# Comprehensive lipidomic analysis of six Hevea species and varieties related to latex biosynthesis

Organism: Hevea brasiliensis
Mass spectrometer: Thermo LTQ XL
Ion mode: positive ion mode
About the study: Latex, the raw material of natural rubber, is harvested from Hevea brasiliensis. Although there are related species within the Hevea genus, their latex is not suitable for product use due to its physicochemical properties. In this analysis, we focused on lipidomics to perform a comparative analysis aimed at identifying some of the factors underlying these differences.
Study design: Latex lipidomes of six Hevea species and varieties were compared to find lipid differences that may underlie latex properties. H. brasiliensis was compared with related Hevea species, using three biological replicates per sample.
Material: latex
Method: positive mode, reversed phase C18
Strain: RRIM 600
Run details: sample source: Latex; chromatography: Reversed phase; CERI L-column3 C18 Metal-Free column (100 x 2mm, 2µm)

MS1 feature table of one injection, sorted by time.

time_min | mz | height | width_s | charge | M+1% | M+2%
6.75 | 341.1 | 4.1e3 | 10 | - | - | -
6.78 | 503.2 | 6.3e3 | 4 | - | - | -
6.78 | 1163.6 | 2.3e3 | 8 | - | - | -
6.83 | 504.1 | 2.7e3 | 5 | - | - | -
6.86 | 223.1 | 3.3e3 | 32 | - | - | -
6.89 | 221.1 | 4.0e3 | 27 | - | - | -
6.89 | 1146.6 | 2.3e3 | 8 | - | - | -
6.99 | 299.1 | 5.5e3 | 16 | - | - | -
7.04 | 341.1 | 4.3e3 | 9 | - | - | -
7.06 | 583.2 | 3.2e3 | 20 | - | - | -
7.12 | 595.2 | 2.3e3 | 8 | - | - | -
7.14 | 341.1 | 3.0e3 | 8 | - | - | -
7.15 | 281.2 | 2.2e3 | 3 | - | - | -
7.19 | 225.0 | 2.2e3 | 10 | - | - | -
7.22 | 1146.6 | 2.4e3 | 19 | - | - | -
7.24 | 519.1 | 2.8e3 | 19 | - | - | -
7.27 | 219.2 | 3.1e3 | 10 | - | - | -
7.32 | 221.1 | 3.8e3 | 14 | - | - | -
7.32 | 1181.1 | 2.6e3 | 8 | - | - | -
7.32 | 1307.3 | 2.1e3 | 3 | - | - | -
7.33 | 504.1 | 2.8e3 | 27 | - | - | -
7.36 | 281.0 | 4.4e3 | 18 | - | - | -
7.36 | 583.2 | 4.3e3 | 29 | - | - | -
7.40 | 1163.7 | 2.1e3 | 9 | - | - | -
7.42 | 225.1 | 2.1e3 | 8 | - | - | -
7.45 | 341.1 | 3.8e3 | 11 | - | - | -
7.49 | 223.1 | 3.0e3 | 13 | - | - | -
7.52 | 341.1 | 4.7e3 | 5 | - | - | -
7.59 | 221.1 | 5.2e3 | 19 | - | - | -
7.59 | 519.1 | 3.7e3 | 78 | - | - | -
7.60 | 281.1 | 2.8e3 | 7 | - | - | -
7.62 | 355.1 | 6.3e3 | 6 | - | - | -
7.62 | 1146.6 | 2.9e3 | 27 | - | - | -
7.67 | 299.1 | 5.2e3 | 12 | - | - | -
7.67 | 225.1 | 2.3e3 | 10 | - | - | -
7.71 | 356.0 | 2.1e3 | 4 | - | - | -
7.72 | 341.1 | 4.7e3 | 9 | - | - | -
7.72 | 429.1 | 4.3e3 | 38 | - | - | -
7.74 | 487.3 | 2.9e3 | 6 | - | - | -
7.76 | 532.4 | 3.0e3 | 10 | - | - | -
7.76 | 1303.2 | 2.3e3 | 5 | - | - | -
7.79 | 504.1 | 3.0e3 | 10 | - | - | -
7.83 | 341.1 | 3.7e3 | 3 | - | - | -
7.84 | 519.2 | 2.4e3 | 10 | - | - | -
7.85 | 583.2 | 3.8e3 | 8 | - | - | -
7.86 | 504.1 | 2.9e3 | 14 | - | - | -
7.91 | 583.2 | 3.9e3 | 11 | - | - | -
7.91 | 219.2 | 2.1e3 | 14 | - | - | -
7.95 | 299.1 | 5.5e3 | 41 | - | - | -
7.98 | 596.2 | 2.8e3 | 8 | - | - | -
7.98 | 497.2 | 2.7e3 | 6 | - | - | -
7.99 | 341.1 | 3.7e3 | 6 | - | - | -
8.00 | 1146.6 | 2.2e3 | 6 | - | - | -
8.04 | 359.0 | 3.6e3 | 20 | - | - | -
8.05 | 281.1 | 2.5e3 | 7 | - | - | -
8.07 | 281.1 | 4.7e3 | 13 | - | - | -
8.07 | 504.2 | 2.6e3 | 6 | - | - | -
8.10 | 341.1 | 5.0e3 | 6 | - | - | -
8.10 | 209.1 | 1.8e3 | 4 | - | - | -
8.14 | 219.2 | 1.9e3 | 9 | - | - | -
8.19 | 341.1 | 4.1e3 | 10 | - | - | -
8.20 | 596.2 | 2.5e3 | 14 | - | - | -
8.24 | 1146.6 | 3.0e3 | 42 | - | - | -
8.27 | 209.1 | 2.8e3 | 8 | - | - | -
8.29 | 221.1 | 3.9e3 | 15 | - | - | -
8.32 | 745.3 | 2.3e3 | 6 | - | - | -
8.32 | 504.2 | 2.3e3 | 5 | - | - | -
8.35 | 341.1 | 4.2e3 | 10 | - | - | -
8.36 | 497.2 | 2.8e3 | 18 | - | - | -
8.39 | 532.4 | 5.5e3 | 12 | - | - | -
8.41 | 596.2 | 3.5e3 | 13 | - | - | -
8.45 | 583.2 | 3.3e3 | 56 | - | - | -
8.45 | 219.2 | 2.0e3 | 9 | - | - | -
8.48 | 503.1 | 6.2e3 | 4 | - | - | -
8.49 | 429.1 | 4.7e3 | 76 | - | - | -
8.54 | 219.2 | 2.9e3 | 6 | - | - | -
8.55 | 203.1 | 2.2e3 | 5 | - | - | -
8.56 | 504.2 | 2.3e3 | 7 | - | - | -
8.57 | 341.1 | 6.3e3 | 10 | - | - | -
8.57 | 223.0 | 2.9e3 | 12 | - | - | -
8.60 | 359.0 | 3.7e3 | 23 | - | - | -
8.60 | 401.1 | 3.0e3 | 7 | - | - | -
8.64 | 225.0 | 2.1e3 | 5 | - | - | -
8.71 | 504.1 | 2.0e3 | 13 | - | - | -
8.74 | 487.3 | 4.6e3 | 41 | - | - | -
8.75 | 528.4 | 3.8e3 | 11 | - | - | -
8.75 | 281.1 | 3.0e3 | 13 | - | - | -
8.75 | 209.1 | 1.8e3 | 19 | - | - | -
8.80 | 349.3 | 2.2e3 | 11 | - | - | -
8.81 | 596.2 | 3.5e3 | 60 | - | - | -
8.85 | 219.2 | 2.5e3 | 23 | - | - | -
8.88 | 341.1 | 4.2e3 | 18 | - | - | -
8.88 | 791.4 | 3.7e3 | 33 | - | - | -
8.88 | 283.3 | 1.6e3 | 6 | - | - | -
8.91 | 497.2 | 3.5e3 | 25 | - | - | -
8.92 | 767.3 | 4.0e3 | 17 | - | - | -
8.96 | 745.3 | 3.6e3 | 23 | - | - | -
8.96 | 1010.5 | 2.3e3 | 12 | - | - | -
8.97 | 415.1 | 1.8e3 | 7 | - | - | -
8.99 | 519.2 | 2.9e3 | 59 | - | - | -
8.99 | 763.4 | 2.5e3 | 5 | - | - | -
9.00 | 597.3 | 2.5e3 | 6 | - | - | -
9.01 | 359.0 | 2.6e3 | 8 | - | - | -
9.01 | 225.1 | 2.2e3 | 5 | - | - | -
9.02 | 331.2 | 2.8e3 | 15 | - | - | -
9.03 | 341.1 | 4.1e3 | 18 | - | - | -
9.13 | 487.3 | 5.5e3 | 27 | - | - | -
9.13 | 221.1 | 4.3e3 | 96 | - | - | -
9.16 | 571.4 | 6.3e3 | 9 | - | - | -
9.16 | 346.3 | 4.8e3 | 12 | - | - | -
9.16 | 717.3 | 4.5e3 | 7 | - | - | -
9.19 | 550.4 | 3.2e3 | 7 | - | - | -
9.23 | 557.3 | 4.2e3 | 18 | - | - | -
9.23 | 258.1 | 3.9e3 | 18 | - | - | -
9.24 | 219.2 | 2.7e3 | 10 | - | - | -
9.27 | 571.4 | 3.8e3 | 8 | - | - | -
9.27 | 621.2 | 3.7e3 | 108 | - | - | -
9.33 | 532.4 | 6.0e3 | 11 | - | - | -
9.37 | 299.1 | 5.5e3 | 73 | - | - | -
9.37 | 341.1 | 5.0e3 | 15 | - | - | -
9.37 | 359.0 | 4.0e3 | 38 | - | - | -
9.38 | 503.1 | 5.4e3 | 23 | 1 | 39 | -
9.38 | 762.3 | 4.6e3 | 83 | - | - | -
9.42 | 431.2 | 2.7e3 | 13 | - | - | -
9.42 | 331.2 | 2.6e3 | 13 | - | - | -
9.42 | 519.2 | 1.6e3 | 4 | - | - | -
9.44 | 488.3 | 2.6e3 | 17 | - | - | -
9.45 | 1146.6 | 2.6e3 | 29 | - | - | -
9.49 | 791.4 | 4.3e3 | 26 | - | - | -
9.49 | 341.1 | 4.1e3 | 6 | - | - | -
9.51 | 349.2 | 2.0e3 | 6 | - | - | -
9.53 | 1031.5 | 3.6e3 | 44 | - | - | -
9.53 | 415.1 | 3.5e3 | 9 | - | - | -
9.53 | 371.1 | 2.3e3 | 14 | - | - | -
9.61 | 431.2 | 3.4e3 | 21 | - | - | -
9.72 | 639.2 | 5.6e3 | 50 | - | - | -
9.72 | 746.4 | 2.1e3 | 23 | - | - | -
9.76 | 265.3 | 6.2e3 | 9 | - | - | -
9.76 | 223.1 | 5.4e3 | 57 | - | - | -
9.76 | 331.2 | 3.2e3 | 76 | - | - | -
9.77 | 439.3 | 6.0e3 | 9 | - | - | -
9.80 | 415.1 | 4.5e3 | 21 | - | - | -
9.80 | 219.2 | 2.5e3 | 23 | - | - | -
9.80 | 209.1 | 2.1e3 | 23 | - | - | -
9.81 | 283.3 | 5.4e3 | 12 | - | - | -
9.85 | 300.3 | 3.6e3 | 13 | - | - | -
9.85 | 371.1 | 2.9e3 | 24 | - | - | -
9.96 | 745.3 | 4.3e3 | 88 | - | - | -
9.96 | 594.6 | 3.4e3 | 37 | - | - | -
9.96 | 767.3 | 2.4e3 | 13 | - | - | -
9.96 | 249.1 | 2.3e3 | 23 | - | - | -
10.00 | 311.3 | 5.4e3 | 13 | - | - | -
10.00 | 583.1 | 2.9e3 | 16 | - | - | -
10.00 | 596.2 | 2.7e3 | 12 | - | - | -
10.08 | 993.4 | 6.2e3 | 37 | 1 | 56 | -
10.12 | 497.2 | 4.5e3 | 103 | - | - | -
10.12 | 1016.4 | 2.9e3 | 11 | - | - | -
10.12 | 219.2 | 2.0e3 | 4 | - | - | -
10.14 | 341.1 | 6.3e3 | 29 | - | - | -
10.15 | 532.4 | 5.6e3 | 34 | - | - | -
10.23 | 639.2 | 5.3e3 | 21 | - | - | -
10.23 | 1296.6 | 4.0e3 | 23 | 1 | 88 | -
10.28 | 281.1 | 3.4e3 | 54 | - | - | -
10.31 | 504.1 | 2.2e3 | 30 | - | - | -
10.38 | 762.3 | 3.0e3 | 34 | - | - | -
10.38 | 401.1 | 2.5e3 | 12 | - | - | -
10.47 | 299.1 | 5.6e3 | 24 | - | - | -
10.50 | 429.1 | 6.0e3 | 48 | - | - | -
10.50 | 767.3 | 2.3e3 | 25 | - | - | -
10.51 | 1163.6 | 1.9e3 | 15 | - | - | -
10.52 | 221.1 | 3.5e3 | 27 | - | - | -
10.52 | 357.2 | 1.4e3 | 24 | - | - | -
10.53 | 791.3 | 2.2e3 | 31 | - | - | -
10.57 | 341.1 | 5.1e3 | 15 | - | - | -
10.72 | 415.0 | 6.5e3 | 118 | - | - | -
10.72 | 1129.9 | 5.9e3 | 331 | - | - | -
10.74 | 221.1 | 3.6e3 | 17 | - | - | -
10.75 | 1287.6 | 4.4e3 | 13 | - | - | -
10.75 | 519.2 | 2.4e3 | 60 | - | - | -
10.78 | 504.2 | 2.3e3 | 12 | - | - | -
10.79 | 745.3 | 2.7e3 | 10 | - | - | -
10.81 | 1286.6 | 4.7e3 | 24 | - | - | -
10.82 | 219.2 | 2.8e3 | 7 | - | - | -
10.83 | 359.0 | 5.8e3 | 34 | - | - | -
10.85 | 1263.5 | 2.5e3 | 16 | - | - | -
10.85 | 225.0 | 2.2e3 | 8 | - | - | -
10.86 | 579.2 | 3.6e3 | 60 | - | - | -
10.86 | 576.6 | 1.8e3 | 13 | - | - | -
10.96 | 256.3 | 4.7e3 | 12 | - | - | -
10.96 | 596.2 | 3.0e3 | 52 | - | - | -
10.98 | 745.3 | 3.3e3 | 26 | - | - | -
10.99 | 341.1 | 5.7e3 | 13 | - | - | -
10.99 | 574.6 | 4.3e3 | 42 | - | - | -
10.99 | 445.1 | 2.0e3 | 10 | - | - | -
11.02 | 702.5 | 4.6e3 | 8 | - | - | -
11.03 | 532.4 | 4.9e3 | 34 | - | - | -
11.03 | 1106.7 | 4.0e3 | 384 | - | - | -
11.03 | 519.2 | 2.6e3 | 20 | - | - | -
11.04 | 698.2 | 2.5e3 | 12 | - | - | -
11.06 | 219.2 | 2.5e3 | 4 | - | - | -
11.07 | 595.2 | 5.7e3 | 56 | - | - | -
11.09 | 341.1 | 4.3e3 | 6 | - | - | -
11.14 | 1163.7 | 2.1e3 | 17 | - | - | -
11.18 | 281.1 | 4.4e3 | 50 | - | - | -
11.18 | 281.1 | 3.9e3 | 37 | - | - | -
11.21 | 453.3 | 5.6e3 | 11 | - | - | -
11.21 | 503.1 | 5.2e3 | 35 | - | - | -
11.21 | 697.2 | 4.4e3 | 45 | - | - | -
11.21 | 297.1 | 2.6e3 | 17 | - | - | -
11.25 | 223.1 | 5.6e3 | 69 | - | - | -
11.28 | 341.1 | 4.9e3 | 14 | - | - | -
11.28 | 401.1 | 2.8e3 | 54 | - | - | -
11.28 | 219.2 | 2.8e3 | 18 | - | - | -
11.28 | 519.2 | 2.7e3 | 32 | - | - | -
11.31 | 583.1 | 2.4e3 | 14 | - | - | -
11.34 | 299.1 | 5.7e3 | 39 | - | - | -
11.34 | 249.1 | 3.0e3 | 17 | - | - | -
11.40 | 331.2 | 3.9e3 | 27 | - | - | -
11.40 | 349.2 | 3.4e3 | 12 | - | - | -
11.41 | 341.1 | 5.5e3 | 16 | - | - | -
11.42 | 503.1 | 4.2e3 | 6 | - | - | -
11.43 | 723.6 | 5.3e3 | 9 | - | - | -
11.43 | 225.0 | 2.7e3 | 20 | - | - | -
11.43 | 762.4 | 2.6e3 | 54 | - | - | -
11.46 | 223.1 | 6.5e3 | 10 | - | - | -
11.54 | 523.3 | 4.0e3 | 11 | - | - | -
11.59 | 297.1 | 2.5e3 | 15 | - | - | -
11.62 | 415.1 | 3.5e3 | 39 | - | - | -
11.66 | 503.1 | 3.8e3 | 10 | - | - | -
11.67 | 283.3 | 3.9e3 | 41 | - | - | -
11.69 | 430.1 | 1.7e3 | 10 | - | - | -
11.71 | 341.1 | 5.4e3 | 14 | - | - | -
11.72 | 1146.6 | 2.8e3 | 152 | - | - | -
11.76 | 745.3 | 4.0e3 | 52 | - | - | -
11.76 | 209.1 | 2.9e3 | 15 | - | - | -
11.82 | 311.3 | 3.8e3 | 8 | - | - | -
11.82 | 328.3 | 2.9e3 | 7 | - | - | -
11.86 | 249.1 | 3.6e3 | 30 | - | - | -
11.86 | 596.2 | 2.1e3 | 12 | - | - | -
11.87 | 331.2 | 4.1e3 | 21 | - | - | -
11.87 | 1163.7 | 1.7e3 | 10 | - | - | -
11.91 | 401.1 | 3.5e3 | 8 | - | - | -
11.93 | 356.0 | 2.7e3 | 16 | - | - | -
11.95 | 209.1 | 3.0e3 | 16 | - | - | -
11.95 | 219.2 | 2.8e3 | 37 | - | - | -
11.96 | 762.3 | 3.3e3 | 22 | - | - | -
11.99 | 687.2 | 3.0e3 | 13 | - | - | -
12.00 | 341.1 | 6.0e3 | 5 | - | - | -
12.04 | 503.1 | 4.8e3 | 14 | - | - | -
12.07 | 341.1 | 6.6e3 | 7 | - | - | -
12.07 | 223.1 | 6.0e3 | 44 | - | - | -
12.07 | 639.2 | 3.2e3 | 11 | - | - | -
12.08 | 445.1 | 2.9e3 | 16 | - | - | -
12.08 | 506.5 | 2.4e3 | 9 | - | - | -
12.09 | 331.2 | 3.2e3 | 17 | - | - | -
12.09 | 687.2 | 3.1e3 | 9 | - | - | -
12.10 | 281.1 | 2.9e3 | 16 | - | - | -
12.14 | 554.6 | 4.0e3 | 19 | - | - | -
12.14 | 249.1 | 2.7e3 | 21 | - | - | -
12.18 | 497.2 | 4.9e3 | 83 | - | - | -
12.19 | 621.2 | 1.9e3 | 10 | - | - | -
12.24 | 219.2 | 3.5e3 | 19 | - | - | -
12.24 | 519.2 | 2.8e3 | 14 | - | - | -
12.24 | 209.1 | 2.8e3 | 16 | - | - | -
12.32 | 731.4 | 3.5e3 | 6 | - | - | -
12.33 | 341.1 | 5.5e3 | 7 | - | - | -
12.33 | 485.4 | 4.1e3 | 26 | - | - | -
12.33 | 281.1 | 3.5e3 | 17 | - | - | -
12.34 | 445.4 | 3.3e3 | 14 | - | - | -
12.34 | 776.5 | 2.8e3 | 6 | - | - | -
12.36 | 1011.5 | 6.2e3 | 24 | - | - | -
12.36 | 335.1 | 2.6e3 | 7 | - | - | -
12.40 | 223.1 | 5.2e3 | 12 | - | - | -
12.40 | 639.2 | 2.9e3 | 36 | - | - | -
12.41 | 580.6 | 3.7e3 | 28 | - | - | -
12.41 | 737.2 | 3.4e3 | 13 | - | - | -
12.41 | 356.1 | 2.3e3 | 5 | - | - | -
12.41 | 455.3 | 1.6e3 | 8 | - | - | -
12.42 | 745.3 | 2.9e3 | 10 | - | - | -
12.43 | 341.1 | 5.7e3 | 17 | - | - | -
12.43 | 357.1 | 2.3e3 | 4 | - | - | -
12.43 | 596.2 | 2.0e3 | 13 | - | - | -
12.46 | 717.2 | 2.8e3 | 14 | - | - | -
12.47 | 209.1 | 2.8e3 | 19 | - | - | -
12.50 | 1135.0 | 3.4e3 | 16 | - | - | -
12.50 | 401.1 | 3.3e3 | 121 | - | - | -
12.50 | 519.2 | 2.6e3 | 10 | - | - | -
12.50 | 1135.5 | 2.5e3 | 10 | - | - | -
12.55 | 532.4 | 3.5e3 | 36 | - | - | -
12.55 | 762.3 | 3.4e3 | 15 | - | - | -
12.63 | 745.3 | 3.7e3 | 46 | - | - | -
12.64 | 487.3 | 2.3e3 | 5 | - | - | -
12.67 | 767.3 | 3.1e3 | 7 | - | - | -
12.68 | 445.1 | 3.7e3 | 82 | - | - | -
12.68 | 331.2 | 3.1e3 | 23 | - | - | -
12.71 | 357.1 | 2.3e3 | 8 | - | - | -
12.73 | 356.1 | 2.3e3 | 16 | - | - | -
12.75 | 297.1 | 4.2e3 | 25 | - | - | -
12.75 | 1163.7 | 2.5e3 | 32 | - | - | -
12.75 | 596.2 | 1.7e3 | 5 | - | - | -
12.77 | 584.5 | 4.4e3 | 13 | - | - | -
12.78 | 359.0 | 5.2e3 | 53 | - | - | -
12.78 | 1259.0 | 3.7e3 | 9 | - | - | -
12.83 | 341.1 | 6.2e3 | 34 | - | - | -
12.83 | 331.2 | 2.8e3 | 26 | - | - | -
12.86 | 503.1 | 4.6e3 | 86 | - | - | -
12.86 | 717.2 | 2.4e3 | 21 | - | - | -
12.86 | 203.2 | 2.0e3 | 16 | - | - | -
12.89 | 1258.6 | 6.6e3 | 29 | - | - | -
12.89 | 534.6 | 3.2e3 | 42 | - | - | -
13.02 | 209.1 | 2.9e3 | 23 | - | - | -
13.02 | 582.6 | 2.3e3 | 16 | - | - | -
13.04 | 737.2 | 4.0e3 | 36 | - | - | -
13.04 | 349.2 | 2.7e3 | 18 | - | - | -
13.07 | 489.3 | 4.1e3 | 12 | - | - | -
13.07 | 519.2 | 3.4e3 | 37 | - | - | -
13.10 | 751.6 | 4.9e3 | 14 | - | - | -
13.10 | 225.0 | 2.3e3 | 26 | - | - | -
13.10 | 349.2 | 2.2e3 | 10 | - | - | -
13.15 | 865.2 | 4.7e3 | 20 | - | - | -
13.15 | 281.1 | 3.6e3 | 25 | - | - | -
13.19 | 688.5 | 2.5e3 | 10 | - | - | -
13.23 | 483.4 | 4.0e3 | 14 | - | - | -
13.23 | 297.1 | 2.9e3 | 7 | - | - | -
13.24 | 716.5 | 6.3e3 | 9 | - | - | -
13.24 | 227.1 | 2.1e3 | 17 | - | - | -
13.26 | 693.5 | 5.5e3 | 19 | - | - | -
13.26 | 688.5 | 3.7e3 | 7 | - | - | -
13.26 | 219.2 | 2.9e3 | 28 | - | - | -
13.26 | 565.3 | 2.7e3 | 8 | - | - | -
13.27 | 698.2 | 4.9e3 | 61 | - | - | -
13.27 | 560.6 | 3.4e3 | 51 | - | - | -
13.32 | 744.4 | 3.3e3 | 7 | - | - | -
13.34 | 225.0 | 2.2e3 | 6 | - | - | -
13.40 | 532.4 | 3.1e3 | 18 | - | - | -
13.40 | 231.1 | 1.8e3 | 14 | - | - | -
13.46 | 414.3 | 3.4e3 | 22 | - | - | -
13.46 | 791.4 | 2.8e3 | 14 | - | - | -
13.51 | 519.2 | 3.4e3 | 37 | - | - | -
13.51 | 717.2 | 2.7e3 | 21 | - | - | -
13.54 | 639.2 | 2.8e3 | 78 | - | - | -
13.54 | 597.3 | 1.7e3 | 15 | - | - | -
13.57 | 219.2 | 3.6e3 | 28 | - | - | -
13.61 | 341.1 | 5.9e3 | 14 | - | - | -
13.61 | 393.3 | 5.3e3 | 14 | - | - | -
13.61 | 807.2 | 3.3e3 | 30 | - | - | -
13.61 | 427.2 | 2.2e3 | 6 | - | - | -
13.63 | 745.3 | 2.8e3 | 23 | - | - | -
13.65 | 225.0 | 2.2e3 | 6 | - | - | -
13.66 | 209.1 | 5.0e3 | 24 | - | - | -
13.66 | 519.2 | 4.0e3 | 24 | - | - | -
13.71 | 971.6 | 3.2e3 | 9 | - | - | -
13.71 | 672.5 | 2.2e3 | 9 | - | - | -
13.71 | 416.1 | 1.8e3 | 10 | - | - | -
13.74 | 950.6 | 6.5e3 | 9 | 1 | 86 | -
13.77 | 299.1 | 6.3e3 | 172 | - | - | -
13.77 | 382.0 | 1.4e3 | 9 | - | - | -
13.77 | 232.9 | 1.3e3 | 6 | - | - | -
13.79 | 737.2 | 3.5e3 | 103 | - | - | -
13.79 | 225.0 | 2.6e3 | 9 | - | - | -
13.79 | 483.4 | 2.6e3 | 12 | - | - | -
13.80 | 297.1 | 4.0e3 | 23 | - | - | -
13.80 | 349.2 | 2.5e3 | 18 | - | - | -
13.80 | 356.1 | 1.9e3 | 14 | - | - | -
13.80 | 227.1 | 1.7e3 | 4 | - | - | -
13.81 | 221.1 | 4.2e3 | 43 | - | - | -
13.81 | 547.5 | 2.9e3 | 5 | - | - | -
13.83 | 313.3 | 1.9e3 | 11 | - | - | -
13.84 | 677.5 | 3.1e3 | 13 | - | - | -
13.84 | 1146.5 | 2.4e3 | 11 | - | - | -
13.92 | 1106.7 | 3.2e3 | 32 | - | - | -
13.92 | 219.2 | 3.2e3 | 21 | - | - | -
13.92 | 562.6 | 2.3e3 | 11 | - | - | -
13.94 | 519.2 | 3.0e3 | 14 | - | - | -
13.98 | 359.0 | 5.6e3 | 54 | - | - | -
14.05 | 341.1 | 6.4e3 | 19 | - | - | -
14.05 | 297.1 | 3.7e3 | 92 | - | - | -
14.06 | 1004.8 | 3.1e3 | 10 | - | - | -
14.06 | 313.3 | 2.0e3 | 12 | - | - | -
14.07 | 883.2 | 4.1e3 | 49 | - | - | -
14.07 | 519.2 | 3.1e3 | 15 | - | - | -
14.09 | 1002.7 | 3.3e3 | 9 | - | - | -
14.10 | 1202.8 | 2.4e3 | 9 | - | - | -
14.13 | 415.1 | 4.2e3 | 36 | - | - | -
14.13 | 219.2 | 3.3e3 | 7 | - | - | -
14.13 | 532.3 | 3.2e3 | 51 | - | - | -
14.13 | 858.7 | 2.4e3 | 16 | - | - | -
14.14 | 341.1 | 6.1e3 | 6 | - | - | -
14.14 | 960.8 | 3.0e3 | 8 | - | - | -
14.14 | 225.0 | 2.7e3 | 13 | - | - | -
14.16 | 687.2 | 4.5e3 | 90 | - | - | -
14.16 | 466.5 | 1.7e3 | 12 | - | - | -
14.19 | 338.3 | 4.6e3 | 4 | - | - | -
14.19 | 519.2 | 3.8e3 | 35 | - | - | -
14.19 | 209.1 | 3.6e3 | 56 | - | - | -
14.20 | 281.1 | 4.3e3 | 182 | - | - | -
14.20 | 221.1 | 3.2e3 | 16 | - | - | -
14.20 | 349.2 | 2.4e3 | 44 | - | - | -
14.21 | 312.3 | 2.7e3 | 6 | - | - | -
14.21 | 331.2 | 2.5e3 | 24 | - | - | -
